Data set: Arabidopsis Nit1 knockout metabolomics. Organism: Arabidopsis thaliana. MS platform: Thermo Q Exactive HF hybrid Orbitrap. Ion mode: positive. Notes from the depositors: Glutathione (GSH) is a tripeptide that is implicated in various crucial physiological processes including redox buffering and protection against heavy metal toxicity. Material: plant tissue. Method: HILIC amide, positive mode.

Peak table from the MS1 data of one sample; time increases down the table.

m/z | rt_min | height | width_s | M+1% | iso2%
114.055 | 3.04 | 1.4e6 | 5 | - | -
114.091 | 3.04 | 1.3e6 | 3 | - | -
328.197 | 3.04 | 1.2e6 | 3 | - | -
241.144 | 3.04 | 1.0e6 | 3 | - | -
100.076 | 3.04 | 7.3e6 | 5 | - | -
128.107 | 3.04 | 2.1e6 | 2 | - | -
180.102 | 3.04 | 1.1e6 | 2 | - | -
102.821 | 3.07 | 3.1e6 | 4 | - | -
105.416 | 3.08 | 3.1e6 | 2 | - | -
279.259 | 3.08 | 2.4e6 | 2 | - | -
416.443 | 3.08 | 2.3e6 | 4 | - | -
416.423 | 3.08 | 2.3e6 | 4 | - | -
104.088 | 3.09 | 7.5e6 | 3 | - | -
104.101 | 3.09 | 6.2e6 | 3 | - | -
416.433 | 3.09 | 4.4e6 | 5 | - | -
104.097 | 3.09 | 3.0e6 | 4 | - | -
104.127 | 3.09 | 4.8e6 | 3 | - | -
108.132 | 3.09 | 4.6e6 | 4 | - | -
103.815 | 3.09 | 2.2e6 | 4 | - | -
104.400 | 3.09 | 2.1e6 | 3 | - | -
103.816 | 3.10 | 2.8e6 | 4 | - | -
105.417 | 3.10 | 2.7e6 | 2 | - | -
104.399 | 3.11 | 2.5e6 | 4 | - | -
148.114 | 3.11 | 1.1e6 | 3 | - | -
133.079 | 3.12 | 3.5e6 | 3 | - | -
241.143 | 3.12 | 1.9e6 | 3 | - | -
278.124 | 3.12 | 1.6e6 | 7 | - | -
102.103 | 3.12 | 1.6e6 | 2 | - | -
503.191 | 3.12 | 1.3e6 | 3 | - | -
216.123 | 3.12 | 1.0e6 | 6 | - | -
217.112 | 3.12 | 9.4e5 | 2 | - | -
120.084 | 3.14 | 3.2e6 | 2 | - | -
310.150 | 3.14 | 2.9e6 | 6 | 13 | -
346.077 | 3.14 | 1.5e6 | 8 | - | -
165.128 | 3.14 | 1.2e6 | 6 | - | -
85.028 | 3.15 | 3.5e6 | 2 | - | -
286.274 | 3.16 | 8.6e6 | 3 | 21 | -
86.097 | 3.16 | 7.2e6 | 3 | - | -
268.264 | 3.16 | 1.9e6 | 3 | 20 | -
196.064 | 3.17 | 7.2e6 | 2 | 6 | -
369.118 | 3.18 | 7.8e6 | 5 | 19 | 4
175.060 | 3.18 | 7.4e6 | 4 | 8 | 5
85.028 | 3.18 | 7.3e6 | 4 | 6 | -
145.050 | 3.18 | 7.1e6 | 9 | 5 | -
176.038 | 3.18 | 4.2e6 | 11 | 8 | 7
97.029 | 3.18 | 4.2e6 | 12 | 6 | -
780.554 | 3.18 | 4.1e6 | 7 | 46 | -
180.087 | 3.18 | 4.0e6 | 7 | 7 | 9
163.060 | 3.18 | 3.9e6 | 9 | 10 | -
127.039 | 3.18 | 3.7e6 | 9 | 9 | -
758.569 | 3.18 | 3.3e6 | 10 | 43 | 15
778.538 | 3.18 | 2.6e6 | 12 | 54 | -
149.096 | 3.18 | 2.4e6 | 5 | 8 | -
782.569 | 3.18 | 2.4e6 | 7 | 48 | 29
119.053 | 3.18 | 2.3e6 | 9 | - | -
373.128 | 3.18 | 2.2e6 | 4 | 21 | -
381.114 | 3.18 | 2.0e6 | 7 | 14 | -
193.086 | 3.18 | 2.0e6 | 5 | - | -
130.065 | 3.18 | 1.9e6 | 6 | - | -
242.087 | 3.18 | 1.8e6 | 10 | - | -
261.074 | 3.18 | 1.8e6 | 9 | 6 | -
223.133 | 3.18 | 1.7e6 | 7 | 15 | -
161.133 | 3.18 | 1.7e6 | 6 | - | -
163.075 | 3.18 | 1.7e6 | 5 | - | -
99.081 | 3.18 | 1.6e6 | 10 | - | -
210.097 | 3.18 | 1.5e6 | 5 | - | -
296.171 | 3.18 | 1.4e6 | 8 | - | -
224.077 | 3.18 | 1.2e6 | 7 | - | -
369.191 | 3.18 | 1.1e6 | 5 | 26 | -
123.080 | 3.18 | 1.1e6 | 6 | - | -
131.049 | 3.18 | 1.1e6 | 4 | - | -
245.100 | 3.18 | 1.1e6 | 5 | - | -
204.087 | 3.18 | 1.1e6 | 7 | - | -
166.070 | 3.18 | 1.0e6 | 8 | - | -
109.028 | 3.18 | 1.0e6 | 8 | - | -
119.086 | 3.18 | 1.0e6 | 5 | - | -
426.176 | 3.18 | 9.6e5 | 6 | - | -
756.554 | 3.19 | 3.4e6 | 23 | - | -
125.107 | 3.19 | 1.0e6 | 3 | - | -
340.052 | 3.19 | 9.5e5 | 4 | - | -
99.092 | 3.19 | 3.6e6 | 3 | - | -
114.103 | 3.22 | 2.2e6 | 3 | - | -
83.086 | 3.22 | 1.5e6 | 1 | - | -
174.103 | 3.22 | 6.6e6 | 3 | 12 | -
486.306 | 3.22 | 3.1e6 | 3 | 21 | -
196.097 | 3.22 | 1.2e6 | 3 | - | -
263.179 | 3.22 | 9.3e5 | 3 | - | -
486.234 | 3.25 | 5.0e6 | 4 | 27 | 6
454.207 | 3.25 | 2.5e6 | 3 | - | -
115.087 | 3.25 | 1.2e6 | 2 | - | -
85.028 | 3.25 | 5.4e6 | 1 | - | -
83.060 | 3.25 | 2.5e6 | 3 | - | -
319.223 | 3.25 | 2.1e6 | 2 | 16 | -
241.148 | 3.25 | 1.5e6 | 10 | - | -
286.274 | 3.25 | 9.6e5 | 3 | - | -
151.042 | 3.28 | 8.8e6 | 5 | 6 | 3
406.244 | 3.28 | 4.4e6 | 7 | 24 | -
69.045 | 3.28 | 3.7e6 | 3 | - | -
227.164 | 3.28 | 2.9e6 | 7 | - | -
191.143 | 3.28 | 2.8e6 | 7 | 16 | -
418.207 | 3.28 | 2.7e6 | 6 | 16 | -
142.050 | 3.28 | 2.3e6 | 9 | - | -
393.058 | 3.28 | 2.2e6 | 4 | - | -
400.161 | 3.28 | 1.9e6 | 5 | 18 | -
225.089 | 3.28 | 1.6e6 | 3 | - | -
200.092 | 3.28 | 1.4e6 | 5 | - | -
92.037 | 3.28 | 1.3e6 | 4 | - | -
366.212 | 3.28 | 1.3e6 | 6 | - | -
220.059 | 3.28 | 1.2e6 | 6 | - | -
100.039 | 3.28 | 1.1e6 | 5 | - | -
302.124 | 3.28 | 1.0e6 | 6 | - | -
124.039 | 3.28 | 9.6e5 | 9 | - | -
202.107 | 3.29 | 8.8e6 | 5 | 11 | -
222.122 | 3.29 | 6.1e6 | 5 | 10 | -
220.105 | 3.29 | 4.4e6 | 6 | - | -
220.131 | 3.29 | 4.2e6 | 5 | - | -
184.097 | 3.29 | 3.2e6 | 3 | 6 | -
220.102 | 3.29 | 1.7e6 | 6 | - | -
372.129 | 3.29 | 1.7e6 | 6 | - | -
757.557 | 3.29 | 1.3e6 | 12 | - | -
413.156 | 3.29 | 1.0e6 | 6 | - | -
220.108 | 3.29 | 4.5e6 | 5 | - | -
171.149 | 3.29 | 2.1e6 | 3 | - | -
220.138 | 3.29 | 1.2e6 | 3 | - | -
98.024 | 3.29 | 1.0e6 | 5 | - | -
88.076 | 3.32 | 3.5e6 | 6 | 5 | -
221.116 | 3.32 | 2.7e6 | 5 | - | -
129.102 | 3.33 | 6.9e6 | 3 | 7 | -
409.111 | 3.33 | 4.0e6 | 11 | 21 | -
90.055 | 3.33 | 1.8e6 | 7 | - | -
106.050 | 3.33 | 1.1e6 | 16 | - | -
795.231 | 3.33 | 1.1e6 | 6 | - | -
207.075 | 3.33 | 9.6e5 | 8 | - | -
85.076 | 3.34 | 2.3e6 | 2 | - | -
150.058 | 3.34 | 1.8e6 | 8 | - | -
203.139 | 3.34 | 9.7e5 | 2 | - | -
364.088 | 3.36 | 4.1e6 | 7 | - | -
192.042 | 3.36 | 1.2e6 | 7 | - | -
86.060 | 3.36 | 1.2e6 | 7 | - | -
139.075 | 3.37 | 1.6e6 | 7 | - | -
158.154 | 3.37 | 1.4e6 | 3 | - | -
225.093 | 3.37 | 9.5e5 | 8 | - | -
100.076 | 3.39 | 7.1e6 | 12 | - | -
175.039 | 3.39 | 5.2e6 | 7 | 10 | -
147.044 | 3.39 | 3.5e6 | 7 | - | -
347.061 | 3.39 | 1.7e6 | 7 | - | -
189.128 | 3.40 | 8.9e6 | 6 | 15 | -
146.063 | 3.40 | 5.2e6 | 27 | - | -
386.121 | 3.40 | 4.9e6 | 8 | - | -
149.096 | 3.40 | 4.6e6 | 8 | 11 | -
135.117 | 3.40 | 4.4e6 | 4 | - | -
432.187 | 3.40 | 4.3e6 | 10 | - | -
174.076 | 3.40 | 2.9e6 | 12 | 13 | -
91.054 | 3.40 | 2.1e6 | 9 | - | -
119.049 | 3.40 | 1.8e6 | 8 | - | -
179.143 | 3.40 | 1.7e6 | 9 | - | -
165.128 | 3.40 | 1.4e6 | 9 | - | -
147.117 | 3.40 | 1.3e6 | 8 | - | -
427.083 | 3.40 | 1.2e6 | 7 | 14 | -
151.075 | 3.40 | 1.1e6 | 6 | - | -
369.191 | 3.40 | 1.1e6 | 18 | - | -
425.157 | 3.41 | 4.4e6 | 7 | 18 | 9
104.071 | 3.41 | 3.4e6 | 3 | - | -
328.197 | 3.41 | 2.3e6 | 7 | - | -
113.060 | 3.41 | 1.6e6 | 9 | - | -
123.117 | 3.41 | 1.4e6 | 6 | - | -
445.255 | 3.42 | 4.7e6 | 8 | - | -
163.112 | 3.42 | 4.2e6 | 7 | - | -
161.133 | 3.42 | 3.6e6 | 8 | 18 | -
432.259 | 3.42 | 2.7e6 | 8 | 20 | -
305.150 | 3.42 | 1.7e6 | 20 | - | -
81.034 | 3.42 | 1.0e6 | 4 | - | -
433.190 | 3.42 | 1.0e6 | 8 | - | -
104.107 | 3.43 | 5.2e6 | 6 | - | -
95.086 | 3.44 | 6.8e6 | 5 | - | -
282.155 | 3.44 | 3.2e6 | 13 | - | -
353.192 | 3.44 | 2.6e6 | 8 | - | -
123.081 | 3.44 | 2.2e6 | 8 | 10 | -
119.086 | 3.44 | 2.2e6 | 7 | - | -
174.113 | 3.44 | 1.7e6 | 8 | - | -
127.087 | 3.44 | 1.2e6 | 3 | - | -
193.080 | 3.44 | 1.0e6 | 3 | - | -
446.258 | 3.44 | 9.6e5 | 10 | - | -
118.065 | 3.47 | 3.3e6 | 4 | - | -
120.045 | 3.47 | 2.5e6 | 6 | 8 | -
139.050 | 3.47 | 2.1e6 | 8 | - | -
162.076 | 3.47 | 1.9e6 | 7 | 5 | -
92.037 | 3.47 | 1.5e6 | 6 | - | -
144.066 | 3.47 | 1.2e6 | 7 | - | -
300.108 | 3.48 | 9.5e5 | 6 | - | -
118.065 | 3.50 | 3.9e6 | 2 | - | -
296.134 | 3.50 | 2.0e6 | 18 | 12 | -
381.114 | 3.50 | 1.8e6 | 10 | 15 | -
346.077 | 3.50 | 1.5e6 | 10 | 15 | -
268.139 | 3.50 | 5.9e6 | 13 | 11 | -
95.086 | 3.50 | 3.4e6 | 3 | - | -
241.144 | 3.50 | 2.5e6 | 9 | 15 | -
209.117 | 3.50 | 1.6e6 | 7 | 13 | -
111.055 | 3.50 | 1.2e6 | 21 | - | -
192.066 | 3.50 | 1.1e6 | 6 | 10 | -
